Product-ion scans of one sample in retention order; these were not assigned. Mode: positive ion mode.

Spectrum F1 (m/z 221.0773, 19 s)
148.0624 100
160.0617 16
149.0641 13
136.0629 12
202.1096 8
119.0358 8
121.0502 3
185.0838 3
120.0798 3
162.0773 3
187.0836 2
72.0835 2
84.0821 2
174.1175 2
175.0885 2
107.0749 2
150.0930 2
189.0381 2
134.0591 2
186.0767 2
86.0975 1
110.0710 1

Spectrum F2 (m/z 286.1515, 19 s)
152.0573 100
113.0824 21
286.1515 17
135.0308 13
153.0582 7
153.0416 7
250.1302 5
130.1086 5
110.0348 3
156.0669 2
216.0965 1
222.1348 1
137.0467 1
114.0846 1

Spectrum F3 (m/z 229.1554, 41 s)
215.0943 100
200.0723 33
216.0986 11
172.0754 8
154.0663 7
70.0661 6
201.0746 5
214.0872 3

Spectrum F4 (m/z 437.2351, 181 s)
437.2364 100
421.2126 13
155.1199 8
422.2175 7
251.0710 5
120.0830 5
172.1428 5
364.1526 5
220.1103 4
350.1371 3
166.0827 3
317.1552 3
148.0788 2
225.0931 2

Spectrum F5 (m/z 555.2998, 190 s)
555.2988 100
136.0775 12
201.1266 9
513.3196 7
110.0710 6
206.1134 6
553.2028 6
327.1252 5
403.1025 5
120.0818 5
408.1949 5
86.0958 4

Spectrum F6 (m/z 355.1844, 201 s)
352.6786 100
353.1748 34
352.1765 19
330.6670 19
355.1844 18
163.0276 17
145.0197 17
317.1552 14
349.1864 12
331.1567 12
146.0600 10
189.0463 10
233.0718 10
234.0708 10
263.0845 10
251.0839 9
353.6788 9
277.0930 9
120.0673 9
120.0824 9

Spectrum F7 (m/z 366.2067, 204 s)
361.1827 100
349.1854 84
305.1562 68
317.1582 52
133.0855 46
261.1315 44
89.0599 32
273.1320 32
217.1057 30
173.0765 18
193.0642 16
283.0909 14
303.1505 13
145.0879 13

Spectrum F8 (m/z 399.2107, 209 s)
399.2116 100
396.7035 72
396.2022 37
397.2047 26
374.6910 17
393.2090 14
361.1841 13
349.1866 12
207.0547 11
251.0797 11
277.0954 9
233.0705 9
317.1555 8
263.0811 8
374.1868 7
163.0274 7
305.1560 7
397.7079 7
261.1316 7
375.1906 5
181.0386 5
133.0856 5

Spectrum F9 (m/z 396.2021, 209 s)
396.2020 100
374.1892 24
207.0550 10
251.0819 10
277.0955 10
374.6898 10
307.1087 7
352.1769 7
263.0814 7
393.2081 6
233.0707 6
361.1887 6
349.1850 5
163.0299 5
351.1362 5
167.0660 5
264.1239 4
266.1103 4
189.0447 4
321.1242 4
330.1646 4
299.1436 4

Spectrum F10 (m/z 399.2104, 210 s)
399.2099 100
396.7062 71
396.2024 47
397.2052 23
393.2122 22
349.1889 21
182.0517 19
374.1865 15
263.0826 12
266.1060 12
375.1932 11
207.0538 11
251.0790 11
163.0262 10
361.1863 10
307.1026 9
145.0179 9
277.0932 9
233.0721 9
397.7083 8
374.6938 8
305.1580 8

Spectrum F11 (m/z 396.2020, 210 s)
396.2018 100
133.0862 16
374.1881 13
251.0813 11
207.0547 9
167.0664 7
349.1835 7
277.0973 6
352.1720 5
393.2143 5
233.0713 5
271.1266 5
189.0430 5
163.0281 5
182.0551 5
374.6935 5
233.1020 5
361.1790 4
255.1129 4
248.0945 4
375.1991 4
263.0801 4

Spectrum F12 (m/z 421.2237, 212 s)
421.2234 100
418.2144 62
418.7171 59
419.2181 18
396.2020 14
393.2110 10
405.2115 9
396.7026 9
349.1846 8
305.1585 7
207.0550 7
361.1844 7
251.0831 7
277.0955 7
233.0693 6
397.2049 4
317.1592 4
89.0602 4
261.1316 4
299.1462 4
419.7187 3
374.1883 3

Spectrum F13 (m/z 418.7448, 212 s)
396.2010 100
396.7037 52
349.1860 50
393.2122 46
405.2104 44
233.0715 38
133.0864 32
251.0815 32
207.0559 29
361.1841 29
277.0988 25
305.1594 24
89.0604 22
374.1869 22
321.1546 20
317.1575 19
263.0812 18
321.1249 18
261.1289 17
307.1081 17
163.0298 16
308.1489 15

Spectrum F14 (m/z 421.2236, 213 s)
421.2236 100
418.2153 54
418.7162 44
419.2171 12
396.2022 12
396.7048 10
251.0801 10
207.0536 8
349.1849 8
233.0718 8
393.2127 7
277.0996 7
305.1570 6
405.2108 6
317.1613 5
361.1814 5
133.0866 4
89.0598 4
189.0428 4
374.6868 4
163.0295 4
299.1429 4

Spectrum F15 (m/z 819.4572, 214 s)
819.4557 100
133.0884 2

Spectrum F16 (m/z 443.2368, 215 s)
443.2368 100
440.2281 62
440.7301 41
441.2303 13
418.2155 10
393.2097 7
349.1841 7
418.7161 6
405.2112 6
437.2360 5
305.1585 5
233.0710 5
361.1830 4
251.0815 4
207.0551 4
277.0961 4
441.7328 3
89.0603 3
396.2033 3
133.0863 3
263.0807 3
317.1566 2

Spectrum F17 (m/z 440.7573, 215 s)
418.2149 100
437.2368 49
393.2089 48
405.2126 47
349.1836 45
133.0851 42
418.7183 41
251.0823 39
305.1585 36
233.0708 34
207.0549 33
361.1847 31
277.0962 31
89.0601 29
419.2227 26
261.1302 25
317.1572 25
396.2035 23
189.0442 19
321.1228 16
163.0282 16
330.1628 16

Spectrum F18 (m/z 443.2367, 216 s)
443.2358 100
440.2274 50
440.7288 35
441.2298 10
418.2149 9
393.2107 9
437.2382 8
405.2104 6
305.1577 6
349.1837 5
418.7177 5
233.0718 5
207.0538 4
133.0849 4
251.0817 4
277.0957 4
441.7314 3
263.0807 3
361.1863 3
321.1245 3
261.1321 3
317.1573 3

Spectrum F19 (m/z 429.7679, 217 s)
393.2083 100
349.1838 86
133.0867 86
89.0604 62
405.2095 60
305.1602 44
361.1828 33
317.1586 28
177.1133 27
261.1341 26
188.0720 18
145.0885 18
394.2107 15
406.2177 15
157.1342 14
303.1414 14
306.1579 13
173.0773 13
287.1403 12
375.1860 12

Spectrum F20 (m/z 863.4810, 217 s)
863.4818 100
133.0876 1

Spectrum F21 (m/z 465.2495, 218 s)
465.2495 100
462.2410 48
462.7428 33
463.2446 11
440.2286 7
393.2107 6
349.1844 5
449.2350 5
437.2347 5
405.2100 5
440.7308 4
305.1586 3
277.0955 3
463.7443 3
361.1838 3
251.0813 3
233.0705 2
207.0551 2
89.0609 2
133.0865 2
418.2140 2
317.1560 2

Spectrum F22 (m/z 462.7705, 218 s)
440.2288 100
437.2370 73
393.2110 71
349.1835 63
440.7280 59
449.2384 57
133.0861 54
305.1568 49
405.2104 44
89.0603 44
251.0809 41
277.0970 38
361.1850 34
177.1136 29
207.0554 27
394.2178 23
261.1325 22
441.2302 20
233.0709 20
418.2155 18
343.1720 15
321.1221 15

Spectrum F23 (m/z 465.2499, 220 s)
465.2495 100
462.2404 49
462.7437 27
463.2436 11
393.2094 8
437.2349 5
440.2284 5
349.1840 5
449.2388 5
405.2091 4
251.0810 4
207.0549 4
305.1581 3
233.0707 3
440.7253 3
277.0952 3
261.1304 2
89.0607 2
463.7481 2
361.1826 2
263.0797 2
321.1234 2

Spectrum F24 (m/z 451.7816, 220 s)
437.2383 100
449.2350 99
393.2110 84
133.0858 65
349.1854 62
405.2125 52
89.0602 38
305.1580 34
361.1845 26
261.1317 21
177.1121 17
101.0602 15
438.2418 13
450.2391 13
394.2158 12
419.2247 12
448.7303 12
120.0800 12
330.1595 10
331.1481 10
317.1562 9
406.2098 9

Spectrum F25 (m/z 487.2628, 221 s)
487.2625 100
484.2538 39
484.7559 26
485.2576 9
437.2354 5
393.2108 5
462.2402 4
481.2632 4
349.1849 4
449.2365 4
405.2108 3
305.1577 3
462.7439 2
485.7615 2
277.0966 2
251.0806 2
133.0853 2
89.0599 2
261.1323 2
463.2465 2
233.0709 1
361.1866 1

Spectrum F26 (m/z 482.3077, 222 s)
437.2352 100
462.2402 95
89.0597 91
449.2340 83
393.2106 79
349.1847 74
133.0861 68
405.2121 56
462.7465 56
277.0965 55
305.1588 43
251.0817 33
177.1140 31
361.1858 31
233.0715 28
463.2477 27
261.1317 24
307.1081 23
330.1617 21
207.0546 21
321.1239 21
440.7285 18

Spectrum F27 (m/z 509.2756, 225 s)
509.2753 100
506.2665 24
506.7691 18
507.2694 7
437.2354 4
393.2120 4
481.2636 3
133.0862 3
349.1842 3
493.2607 2
484.7552 2
484.2502 2
449.2368 2
405.2103 2
305.1584 2
89.0596 2
507.7677 1
361.1828 1
233.0699 1
251.0801 1
177.1135 1
277.0974 1

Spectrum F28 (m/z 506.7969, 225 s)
481.2609 100
133.0866 99
437.2372 92
484.2565 83
393.2094 77
493.2602 77
484.7553 66
349.1826 66
449.2351 54
305.1563 45
277.0936 35
89.0597 34
405.2071 30
261.1304 30
361.1827 29
207.0552 28
494.2620 26
233.0674 25
217.1035 24
438.2416 23
144.0780 23
251.0789 22

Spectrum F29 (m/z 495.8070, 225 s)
133.0858 100
393.2091 94
481.2630 92
437.2377 86
349.1849 79
449.2358 73
493.2648 69
89.0605 52
361.1836 42
405.2061 42
305.1585 35
177.1129 23
482.2615 18
261.1302 17
494.2683 16
394.2106 15
101.0622 14
438.2400 14
317.1579 13
217.1030 11
419.2284 11
221.1365 11

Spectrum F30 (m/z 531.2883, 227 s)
531.2887 100
528.2798 22
528.7822 15
529.2834 7
437.2360 3
481.2633 3
393.2104 2
449.2372 2
529.7839 2
506.7649 2
525.2873 2
493.2615 2
133.0869 2
506.2641 2
349.1831 1
89.0614 1
405.2099 1
305.1544 1
261.1318 1
251.0816 1
438.2362 1
361.1859 1

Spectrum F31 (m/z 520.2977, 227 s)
133.0866 100
437.2366 82
481.2624 78
393.2115 68
493.2615 63
349.1835 58
89.0606 58
449.2381 45
177.1129 38
305.1577 31
405.2096 28
361.1825 25
482.2682 22
438.2431 20
261.1288 16
144.0773 14
494.2698 13
394.2141 12
317.1585 11
217.1034 10
419.2260 10
450.2365 10

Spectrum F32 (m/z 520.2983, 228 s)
437.2358 100
393.2114 98
133.0856 93
89.0605 90
481.2628 87
493.2633 77
349.1840 69
449.2349 64
405.2109 48
305.1588 40
177.1135 37
361.1837 27
261.1317 26
482.2665 25
145.0878 20
438.2399 18
494.2687 18
144.0785 16
87.0461 15
120.0833 14
317.1545 14
394.2180 13

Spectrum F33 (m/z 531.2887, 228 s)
531.2891 100
528.2795 17
528.7823 15
529.2828 6
481.2643 3
437.2369 3
393.2102 3
506.2706 2
449.2368 2
349.1838 2
525.2864 2
133.0859 2
529.7851 2
493.2597 2
305.1591 2
89.0594 1
405.2110 1
177.1119 1
261.1320 1
482.2630 1
207.0555 1
506.7707 1

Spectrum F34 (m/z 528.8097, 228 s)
133.0860 100
89.0603 75
481.2620 66
437.2366 59
305.1604 41
525.2844 40
449.2326 39
493.2619 37
393.2099 35
506.2685 33
177.1140 32
349.1844 25
482.2737 23
405.2153 22
506.7733 22
261.1338 17
166.0907 16
507.2635 15
526.2899 15
277.0981 13
221.1384 13
145.0858 11

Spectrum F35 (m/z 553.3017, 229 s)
553.3017 100
550.2924 19
550.7950 13
551.2949 5
481.2628 3
437.2367 3
133.0868 2
528.2811 2
89.0604 2
393.2106 2
525.2887 2
493.2627 2
537.2886 2
449.2364 1
349.1831 1
551.7975 1
528.7842 1
144.0781 1
482.2672 1
305.1584 1
361.1856 1
177.1125 1

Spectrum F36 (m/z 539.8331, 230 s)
133.0868 100
481.2625 97
89.0600 92
437.2356 89
393.2090 74
537.2879 67
525.2875 63
349.1833 46
449.2343 44
493.2627 36
177.1121 35
305.1578 29
261.1315 23
405.2079 18
538.2870 18
494.2702 15
144.0770 13
166.0923 12
361.1895 12
419.2285 11
101.0628 11
450.2466 10

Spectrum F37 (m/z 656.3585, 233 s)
656.3575 100
653.3464 23
133.0868 19
653.8456 11
89.0586 8
177.1132 6
654.3534 5
341.1494 5
652.8435 4
654.8508 3
221.1408 2
101.0601 2
145.0854 2
481.2606 2
349.1849 2
437.2392 2
261.1299 2
393.2050 2
217.0708 2
599.3233 2
654.2381 1
175.0955 1

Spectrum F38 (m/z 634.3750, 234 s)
133.0856 100
89.0610 91
631.3381 80
597.3318 59
631.8398 38
177.1133 35
632.3382 34
597.8314 26
389.1738 18
632.2255 17
166.0889 14
480.2136 14
345.1505 14
305.1474 13

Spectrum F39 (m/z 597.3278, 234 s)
597.3275 100
594.3198 16
594.8223 10
595.3221 4
481.2609 3
133.0865 2
437.2356 2
569.3127 2
525.2887 2
393.2059 1
89.0606 1
537.2899 1
349.1874 1
493.2609 1
581.3114 1
572.3071 1
277.0989 1
405.2067 1
305.1583 1
449.2346 1
572.8113 1
526.2905 1

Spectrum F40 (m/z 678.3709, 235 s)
678.3714 100
675.3616 20
675.8637 13
133.0863 8
676.3646 5
89.0603 5
481.2612 3
177.1118 3
674.8699 2
437.2333 2
145.0884 2
676.8690 2
221.1344 2
349.1902 1
261.1320 1
525.2846 1
305.1616 1
393.2084 1
131.0726 1
675.7976 1
175.0956 1
134.0913 1

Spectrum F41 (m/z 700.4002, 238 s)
133.0863 100
89.0599 50
697.3732 49
697.8749 36
177.1129 29
698.3824 16
101.0601 12
481.2638 12
221.1418 11
145.0836 10
305.1549 10
698.8752 9
437.2334 8
87.0459 8
111.0460 7
131.0739 7
239.1519 6
195.1216 6

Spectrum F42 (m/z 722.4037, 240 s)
722.3957 100
472.2097 26
133.0876 26
89.0596 25
719.3974 21
720.3592 15
177.1125 14
719.8850 10
718.8806 9
473.2169 8
437.2357 6
145.0848 6
481.2534 5
120.0799 4
596.2882 4
327.2062 4
720.2919 4
305.1565 4
283.1816 4

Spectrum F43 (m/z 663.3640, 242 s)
663.3664 100
660.3635 13
89.0594 11
661.3558 11
133.0871 9
660.8644 9
372.1899 8
188.0653 5
539.2508 5
622.0269 5
416.1805 5

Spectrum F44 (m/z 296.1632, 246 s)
124.0753 100
285.1590 67
164.0712 49
125.0835 45
110.0620 41
211.1254 35
225.1375 23
136.0762 22
270.1366 19
212.1292 16
269.1303 16
283.1426 16
286.1641 15
282.1354 13
180.1018 11
96.0846 9
284.1514 9
271.1456 9
239.1536 9
106.0652 8
109.0465 8
224.1334 7

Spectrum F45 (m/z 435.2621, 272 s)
207.1138 100
151.1239 28
208.1164 10
179.1206 8
292.2016 6
116.0717 4
124.0731 3
167.1198 3

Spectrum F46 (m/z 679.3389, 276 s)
192.1032 100
343.1682 34
554.2480 32
264.0887 27
429.1668 21
317.1860 21
301.1549 20
389.1725 17
430.1698 16
390.1764 14
411.1565 11
193.1034 10
357.1729 10
555.2467 10
492.2498 9
367.1693 9
536.2361 8
344.1683 8
591.3180 8
248.0915 7
266.1003 7
385.1745 6

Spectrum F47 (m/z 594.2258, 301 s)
343.1680 100
440.2233 96
456.2164 44
344.1711 28
488.1844 26
489.1463 26
441.2256 25
591.3169 24
466.2059 23
535.2388 21
438.2112 18
527.1611 17
529.2162 15
422.2131 15
250.1041 15
292.1530 12
471.1372 12
467.2396 12
467.2046 12
509.1686 11
457.2206 11
579.2286 11

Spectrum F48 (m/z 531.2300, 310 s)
396.1964 100
354.1497 41
397.2013 34
422.1769 23
336.1424 14
413.2354 12
250.1062 12
423.1864 10
531.2307 9
355.1581 9
276.1169 9
108.0434 7
493.1936 6
336.1786 6
431.2474 5
512.2073 5
292.1547 5
362.1256 5
147.1181 4
357.2814 4
511.2000 4
353.1382 4

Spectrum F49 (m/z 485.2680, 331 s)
162.1129 100
426.1939 16
289.1602 14
163.1168 10
194.0813 9
152.0717 8
427.2011 8
301.1531 7
324.1635 6
126.0227 5

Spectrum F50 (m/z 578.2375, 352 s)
440.2226 100
250.1026 40
441.2259 38
466.2051 29
488.1860 26
292.1510 23
473.1573 22
519.2422 21
467.2019 13
293.1514 12
422.2114 12
511.1702 12
276.1198 11
380.1703 11
442.2284 11
362.1599 11
474.1599 9
251.1071 9
306.1396 9
423.2147 8
523.1666 7

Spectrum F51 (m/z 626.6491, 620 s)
623.0319 100
624.0322 75
541.0108 14
625.0347 10
478.9951 7
542.0128 7
559.0177 5
190.9030 4
394.9715 4
393.9734 4
540.0115 4
622.0322 4
289.9412 3
477.9878 3
415.9742 3
456.9904 3
476.9951 3
416.9714 3
246.9186 2
455.9969 2
543.0107 2
414.9767 2

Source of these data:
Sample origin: Homo sapiens
Instrument: impact
Clinical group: ulcerative colitis
Material: feces
Treatment: surgery (ileocolonic resection or colectomy)
Dataset: SEED Grants - IBD Fecal
